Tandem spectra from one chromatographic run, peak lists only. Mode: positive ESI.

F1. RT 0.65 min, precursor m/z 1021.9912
MZ = 440.124 525.757 558.822 587.716 645.737 742.592 745.041 747.672 751.705 751.945 815.727 819.842 824.647 847.256 856.032 868.656 941.590 943.930 943.995 944.138 944.998 945.980 946.023 946.445 987.863
rel. int. = 0.04 0.27 0.29 0.04 0.32 0.43 0.30 0.24 0.25 0.11 0.25 0.42 0.24 0.07 0.29 0.22 0.30 0.21 0.50 0.25 1.00 0.27 0.17 0.31 0.12

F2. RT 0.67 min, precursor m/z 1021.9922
MZ = 514.848 637.731 686.690 696.184 731.866 732.733 754.021 839.915 944.001 944.989 945.032 1002.020 1010.473
rel. int. = 0.17 0.14 0.06 0.09 0.18 0.08 0.17 0.27 1.00 0.12 0.17 0.09 0.08

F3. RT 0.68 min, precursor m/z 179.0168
MZ = 101.005 143.484 152.997
rel. int. = 1.00 0.46 0.48

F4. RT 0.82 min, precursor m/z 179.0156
MZ = 99.498 101.004 102.005 116.001 117.502
rel. int. = 0.13 1.00 0.44 0.34 0.44

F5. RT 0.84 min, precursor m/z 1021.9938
MZ = 413.272 467.493 528.512 639.611 655.748 678.630 790.504 841.114 870.710 872.602 914.657 916.928 943.981 944.022 944.979 945.282 946.016
rel. int. = 0.29 0.08 0.43 0.18 0.16 0.35 0.04 0.29 0.21 0.39 0.48 0.21 1.00 0.28 0.19 0.25 0.31

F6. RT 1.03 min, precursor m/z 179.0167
MZ = 101.007 101.437 101.545 102.665 107.674 117.429 130.064 131.976
rel. int. = 1.00 0.10 0.32 0.22 0.33 0.16 0.71 0.43

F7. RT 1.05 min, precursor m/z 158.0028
MZ = 97.959 107.000 116.014 124.832 130.958 133.980
rel. int. = 1.00 0.55 0.45 0.32 0.36 0.44

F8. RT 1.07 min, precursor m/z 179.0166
MZ = 100.998 130.067 139.965
rel. int. = 0.26 1.00 0.31

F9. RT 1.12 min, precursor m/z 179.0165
MZ = 95.052 101.005 103.053 105.068 106.892 130.069 131.065 132.082 161.069
rel. int. = 0.31 1.00 0.35 0.42 0.07 0.32 0.28 0.28 0.26

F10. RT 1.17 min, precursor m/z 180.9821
MZ = 97.974 101.006 113.961 140.658
rel. int. = 0.58 1.00 0.44 0.05

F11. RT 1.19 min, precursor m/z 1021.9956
MZ = 213.924 352.041 454.880 523.714 719.481 809.594 838.652 891.618 901.612 943.992 944.089 944.994 945.649 946.016 970.326
rel. int. = 0.04 0.14 0.39 0.21 0.32 0.14 0.21 0.22 0.46 1.00 0.25 0.28 0.17 0.31 0.15

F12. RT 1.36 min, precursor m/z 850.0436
MZ = 329.973 359.949 433.969 435.845 447.755 482.701 536.046 614.710 627.966 632.127 632.763 660.961 675.956 721.937 807.994 808.975 826.064
rel. int. = 0.36 0.27 0.26 0.16 0.23 0.28 0.29 0.27 0.28 0.28 0.27 0.30 0.21 0.23 1.00 0.29 0.17

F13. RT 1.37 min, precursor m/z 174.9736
MZ = 120.944 138.950 156.960 174.975
rel. int. = 0.45 1.00 0.38 0.44

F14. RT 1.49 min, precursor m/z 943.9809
MZ = 176.044 206.117 271.800 297.306 471.853 566.781 641.474 700.790 734.974 736.702 743.112 743.155 915.547 923.985 943.990
rel. int. = 0.28 0.09 0.05 0.18 0.37 0.28 0.21 0.33 0.31 0.32 0.32 0.23 0.25 0.21 1.00

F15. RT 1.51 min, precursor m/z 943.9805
MZ = 342.869 448.842 463.005 512.109 593.781 600.546 613.916 622.735 738.842 796.777 798.030 846.559 927.024 927.551 943.973
rel. int. = 0.31 0.32 0.37 0.05 0.35 0.16 0.24 0.32 0.40 0.30 0.35 0.10 0.16 0.53 1.00

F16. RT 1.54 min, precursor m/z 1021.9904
MZ = 234.783 530.728 595.786 689.973 842.100 858.635 943.992 944.945 946.002 948.741
rel. int. = 0.29 0.22 0.12 0.24 0.21 0.15 1.00 0.40 0.20 0.15

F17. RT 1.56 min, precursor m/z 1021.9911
MZ = 107.969 303.172 364.191 522.776 529.020 626.212 627.752 647.183 725.665 802.271 812.166 839.948 845.802 852.587 874.755 943.988 944.969 945.005 1015.362 1021.994
rel. int. = 0.29 0.05 0.35 0.34 0.45 0.31 0.09 0.31 0.28 0.32 0.20 0.11 0.29 0.38 0.43 1.00 0.25 0.91 0.15 0.19

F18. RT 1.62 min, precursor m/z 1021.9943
MZ = 100.988 133.979 267.145 322.729 478.787 692.737 737.822 744.725 816.711 902.030 943.753 943.954 944.004 945.007 945.949 946.022 948.546 953.368 977.966
rel. int. = 0.47 0.67 0.46 0.46 0.20 0.45 0.49 0.37 0.27 0.34 0.17 0.39 1.00 0.76 0.15 0.21 0.12 0.18 0.33

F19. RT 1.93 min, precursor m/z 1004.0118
MZ = 150.979 158.972 361.994 496.201 580.918 657.344 661.734 681.753 691.720 692.019 730.815 760.130 790.000 803.624 825.275 849.742 943.986 944.100 944.956 945.011
rel. int. = 0.36 0.51 0.41 0.05 0.05 0.30 0.32 0.22 0.51 0.18 0.29 0.15 0.18 0.20 0.05 0.27 1.00 0.10 0.21 0.19

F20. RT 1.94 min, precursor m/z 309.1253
MZ = 152.151 157.202 165.062 246.909 286.935 301.788
rel. int. = 1.00 0.36 0.94 0.77 0.38 0.75

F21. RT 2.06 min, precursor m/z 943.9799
MZ = 447.427 539.092 549.843 550.231 601.792 672.344 702.725 709.648 781.593 792.833 814.595 818.856 829.242 943.990
rel. int. = 0.04 0.23 0.26 0.21 0.13 0.23 0.14 0.14 0.13 0.13 0.21 0.28 0.26 1.00

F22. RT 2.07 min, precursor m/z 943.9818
MZ = 120.992 355.958 392.004 573.731 582.901 584.777 705.408 790.001 935.565 943.994
rel. int. = 0.51 0.30 0.41 0.32 0.13 0.38 0.53 0.39 0.37 1.00

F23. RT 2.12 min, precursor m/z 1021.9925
MZ = 198.054 209.131 354.903 434.782 452.192 468.379 483.331 651.753 701.760 761.712 769.184 796.755 931.831 943.954 944.007 944.253 944.578 944.975 945.055
rel. int. = 0.40 0.05 0.31 0.34 0.27 0.36 0.31 0.29 0.35 0.20 0.44 0.21 0.20 0.22 1.00 0.33 0.26 0.32 0.42

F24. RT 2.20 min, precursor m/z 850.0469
MZ = 362.851 374.083 412.839 456.754 517.470 522.758 541.813 544.950 593.171 675.993 690.743 746.013 751.134 807.963 808.009 809.016 810.596 817.666
rel. int. = 0.13 0.40 0.25 0.25 0.34 0.28 0.05 0.28 0.33 0.31 0.15 0.23 0.05 0.21 1.00 0.13 0.22 0.17

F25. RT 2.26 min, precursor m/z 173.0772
MZ = 107.088 111.505 116.933 134.944
rel. int. = 0.31 1.00 0.90 0.96

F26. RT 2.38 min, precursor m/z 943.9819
MZ = 161.964 707.434 750.253 761.910 925.535 943.978
rel. int. = 0.05 0.23 0.41 0.35 0.16 1.00

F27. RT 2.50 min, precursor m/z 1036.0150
MZ = 107.965 122.138 354.270 655.422 670.024 758.595 944.020 944.972 950.797 1021.956
rel. int. = 0.32 0.05 0.41 0.05 0.33 0.32 1.00 0.37 0.15 0.24

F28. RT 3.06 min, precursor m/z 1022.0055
MZ = 103.069 133.977 295.812 484.461 658.672 662.662 713.673 782.884 805.126 828.715 862.148 896.259 943.997 945.013 945.985
rel. int. = 0.53 0.41 0.52 0.42 0.29 0.25 0.19 0.25 0.20 0.14 0.05 0.05 1.00 0.25 0.34

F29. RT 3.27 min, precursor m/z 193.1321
MZ = 103.055 105.070 121.005
rel. int. = 0.26 1.00 0.47

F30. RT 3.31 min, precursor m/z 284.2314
MZ = 107.092 111.962 112.078 141.015 171.151 181.015 214.046 214.131 217.033 234.966 258.942
rel. int. = 0.29 0.23 1.00 0.34 0.31 0.24 0.38 0.05 0.09 0.38 0.25

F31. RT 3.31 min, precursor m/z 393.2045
MZ = 97.969 132.044 149.024 183.085 191.033 196.904 204.113 206.989 238.882 250.834 250.865 272.700 273.111 279.087 302.926 371.817 375.173 390.264 391.314 393.207
rel. int. = 0.16 0.27 0.19 0.15 0.14 0.23 0.21 0.13 0.12 0.07 0.06 0.17 0.18 0.19 0.15 0.02 0.06 0.17 0.15 1.00

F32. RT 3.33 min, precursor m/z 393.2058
MZ = 110.976 132.079 148.187 188.115 201.941 238.876 265.946 270.981 276.307 277.245 278.911 279.097 288.275 348.729 374.764 376.203 393.211
rel. int. = 0.21 0.25 0.14 0.24 0.22 0.23 0.32 0.20 0.08 0.05 0.24 0.19 0.07 0.37 0.21 0.20 1.00

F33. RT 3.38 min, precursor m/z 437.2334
MZ = 115.062 117.073 133.066 134.060 146.058 156.082 158.917 160.078 162.058 163.076 174.077 175.085 186.055 190.061 191.058 215.076 230.102 243.963 256.887 299.889 307.010 320.099 322.914 359.232 367.376 391.117 396.853 437.233
rel. int. = 0.14 0.15 0.15 0.21 0.33 0.17 0.17 0.17 0.16 0.15 0.28 0.15 0.16 0.14 0.17 0.17 0.14 0.21 0.14 0.15 0.19 0.17 0.20 0.16 0.17 0.14 0.14 1.00

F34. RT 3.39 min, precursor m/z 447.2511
MZ = 105.040 112.076 113.082 155.128 213.098 222.794 223.112 230.908 242.910 265.200 267.861 316.165 334.174 334.271 334.329 335.200 335.933 336.966 422.859 429.256 430.209
rel. int. = 0.42 1.00 0.43 0.26 0.49 0.41 0.46 0.41 0.38 0.30 0.05 0.47 0.91 0.56 0.10 0.22 0.15 0.34 0.19 0.41 0.16

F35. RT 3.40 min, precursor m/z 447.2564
MZ = 107.053 108.918 112.078 135.060 155.116 183.109 200.011 213.095 231.175 246.131 256.148 286.969 315.112 316.176 316.845 334.181 335.145 341.221 343.917 346.817 354.896 372.886 393.210 412.120 445.173
rel. int. = 0.24 0.13 0.91 0.19 0.39 0.40 0.27 0.22 0.16 0.15 0.21 0.23 0.29 0.18 0.16 1.00 0.15 0.30 0.33 0.38 0.33 0.19 0.22 0.20 0.26

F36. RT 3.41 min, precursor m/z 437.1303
MZ = 121.078 133.064 146.059 147.065 156.077 161.077 163.038 174.085 175.082 184.080 187.060 189.063 204.065 205.072 213.058 213.110 214.090 292.729 295.165 303.186 320.102 325.276 326.177 334.908 344.331 347.949 352.904 381.732
rel. int. = 0.23 0.42 1.00 0.32 0.34 0.52 0.52 0.39 0.36 0.49 0.38 0.43 0.34 0.42 0.34 0.39 0.38 0.52 0.33 0.33 0.43 0.37 0.27 0.35 0.48 0.45 0.59 0.36

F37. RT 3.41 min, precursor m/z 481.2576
MZ = 173.215 219.981 220.968 285.887 286.328 304.157 308.917 311.325 341.236 360.875 368.896 387.273 423.236 472.203 479.279 481.262
rel. int. = 0.14 0.11 0.16 0.10 0.16 0.17 0.14 0.10 0.10 0.06 0.12 0.06 0.15 0.15 0.08 1.00

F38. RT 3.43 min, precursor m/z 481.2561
MZ = 116.935 134.990 159.869 221.089 224.905 254.097 267.704 307.111 332.912 339.858 361.181 384.841 388.830 408.781 409.115 415.809 443.797 475.370
rel. int. = 0.67 1.00 0.60 0.33 0.49 0.25 0.17 0.51 0.62 0.87 0.52 0.57 0.57 0.38 0.57 0.24 0.44 0.32

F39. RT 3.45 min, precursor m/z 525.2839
MZ = 150.974 215.105 215.961 225.045 270.990 276.956 301.895 318.782 319.057 323.186 337.931 340.192 378.902 383.924 392.847 406.823 417.014 437.821 468.715 525.288
rel. int. = 0.11 0.09 0.03 0.11 0.11 0.03 0.07 0.08 0.12 0.16 0.06 0.05 0.12 0.09 0.10 0.04 0.10 0.14 0.05 1.00

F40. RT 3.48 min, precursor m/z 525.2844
MZ = 131.001 152.895 209.036 218.928 236.020 256.878 258.882 287.849 294.195 311.065 324.863 326.015 357.145 364.813 393.818 397.214 421.493 426.974 469.318 481.255 499.972 522.530 523.326 525.291
rel. int. = 0.13 0.09 0.12 0.09 0.13 0.15 0.16 0.12 0.15 0.10 0.09 0.15 0.09 0.08 0.13 0.10 0.08 0.10 0.14 0.15 0.05 0.13 0.04 1.00

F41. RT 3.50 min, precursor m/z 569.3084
MZ = 107.969 110.076 158.065 196.062 205.982 226.077 249.056 277.023 285.080 296.854 337.057 346.854 351.839 371.148 389.996 418.838 424.125 443.042 450.003 455.232 472.839 481.102 492.179 507.782 517.959 529.404 559.744 565.963
rel. int. = 0.84 0.64 0.57 0.71 0.76 0.78 0.76 0.62 0.62 0.88 0.74 1.00 0.45 0.59 0.55 0.57 0.67 0.60 0.76 0.50 0.66 0.60 0.47 0.53 0.57 0.71 0.62 0.69

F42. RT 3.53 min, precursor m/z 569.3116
MZ = 104.942 154.950 209.992 220.912 247.137 249.930 276.185 286.861 336.988 341.221 350.906 372.003 475.092 479.750 509.833 562.677 565.953 565.986 566.285
rel. int. = 0.09 1.00 0.46 0.69 0.61 0.67 0.20 0.43 0.28 0.56 0.50 0.59 0.87 0.54 0.56 0.26 0.70 0.28 0.57

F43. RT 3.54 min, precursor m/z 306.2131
MZ = 105.068 105.101 128.054 151.038 154.992 155.069 158.924 184.906
rel. int. = 1.00 0.49 0.38 0.49 0.49 0.47 0.49 0.06

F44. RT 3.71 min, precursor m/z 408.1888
MZ = 105.073 109.101 117.056 130.067 132.080 133.080 169.074 170.054 190.091 191.094 191.912 213.148 232.096 233.103 250.953 294.086 406.225
rel. int. = 0.14 0.07 0.09 0.49 1.00 0.38 0.12 0.13 0.14 0.11 0.11 0.11 0.32 0.15 0.14 0.08 0.13

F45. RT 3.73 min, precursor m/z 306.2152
MZ = 101.953 103.058 105.073 106.077 112.109 120.086 144.042 146.056 160.010 181.012 185.138 193.138 203.051 216.025 216.965 218.875 231.045 240.885 255.015
rel. int. = 0.16 0.19 1.00 0.62 0.13 0.17 0.17 0.15 0.15 0.22 0.15 0.18 0.15 0.13 0.21 0.12 0.12 0.17 0.13

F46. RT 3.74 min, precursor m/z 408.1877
MZ = 106.075 118.059 130.069 131.071 132.080 133.059 148.042 163.081 164.867 200.915 210.919 216.066 231.911 242.922 254.910 259.154 292.923 313.200 322.110 341.250 392.138 405.228
rel. int. = 0.34 0.44 0.62 0.48 1.00 0.28 0.54 0.39 0.22 0.37 0.27 0.40 0.39 0.37 0.34 0.25 0.46 0.17 0.36 0.41 0.32 0.38

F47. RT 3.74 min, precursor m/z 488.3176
MZ = 103.057 112.080 140.109 141.081 143.081 146.063 155.121 172.911 182.090 183.109 185.132 216.101 216.122 242.151 242.882 254.147 255.155 264.163 266.147 271.184 302.909 328.203 334.133 364.027 368.232 392.836 393.826 403.163
rel. int. = 0.35 1.00 0.34 0.36 0.45 0.30 0.28 0.34 0.32 0.31 0.71 0.30 0.42 0.27 0.34 0.35 0.27 0.26 0.37 0.26 0.27 0.38 0.34 0.34 0.33 0.30 0.30 0.29

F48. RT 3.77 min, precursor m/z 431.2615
MZ = 110.062 111.092 112.076 113.080 119.049 122.101 136.079 153.100 155.124 182.975 183.112 184.116 190.094 207.107 208.205 223.109 230.123 250.192 251.948 256.126 268.203 284.030 297.262 302.186 317.168 318.186 322.214 364.841
rel. int. = 0.39 0.45 1.00 0.35 0.97 0.36 0.73 0.38 0.38 0.35 0.42 0.38 0.35 0.33 0.35 0.38 0.39 0.34 0.36 0.33 0.38 0.41 0.49 0.52 0.39 0.92 0.34 0.38

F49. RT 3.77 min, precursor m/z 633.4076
MZ = 198.828 205.897 269.966 307.133 312.172 325.980 328.201 329.205 330.214 361.106 383.001 393.065 402.420 420.979 440.287 446.174 459.097 491.231 497.959 528.023
rel. int. = 0.07 0.06 0.11 0.08 0.08 0.07 1.00 0.36 0.07 0.07 0.06 0.07 0.05 0.08 0.08 0.13 0.05 0.05 0.08 0.08

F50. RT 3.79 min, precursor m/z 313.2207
MZ = 112.078 113.079 132.931 143.098 149.025 153.051 183.118 191.053 200.143 201.034 216.046 216.119 229.043 251.187 258.892
rel. int. = 0.89 0.23 0.33 0.36 0.27 0.06 0.31 0.32 1.00 0.21 0.30 0.21 0.28 0.07 0.15

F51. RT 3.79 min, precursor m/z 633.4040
MZ = 107.971 162.822 171.102 172.075 191.099 316.927 327.210 328.200 329.027 329.224 408.118 437.959 439.276 440.284 452.155 455.222 456.248 459.148 461.270 479.441 480.828 485.162 487.765 508.109 519.233 523.997 527.812 615.778
rel. int. = 0.49 0.43 0.57 0.39 0.44 0.30 0.37 1.00 0.37 0.63 0.40 0.46 0.75 0.38 0.38 0.42 0.40 0.35 0.31 0.33 0.32 0.39 0.25 0.22 0.42 0.32 0.37 0.35

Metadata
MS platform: maXis
Study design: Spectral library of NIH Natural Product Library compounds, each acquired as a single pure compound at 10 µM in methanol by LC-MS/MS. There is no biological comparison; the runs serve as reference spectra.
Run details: material: natural product library compound MLS001146633; run type: standard; method: Bruker maXis qTOF, positive ESI, C18 reversed phase LC-MS/MS
Project: NIH Natural Products Library
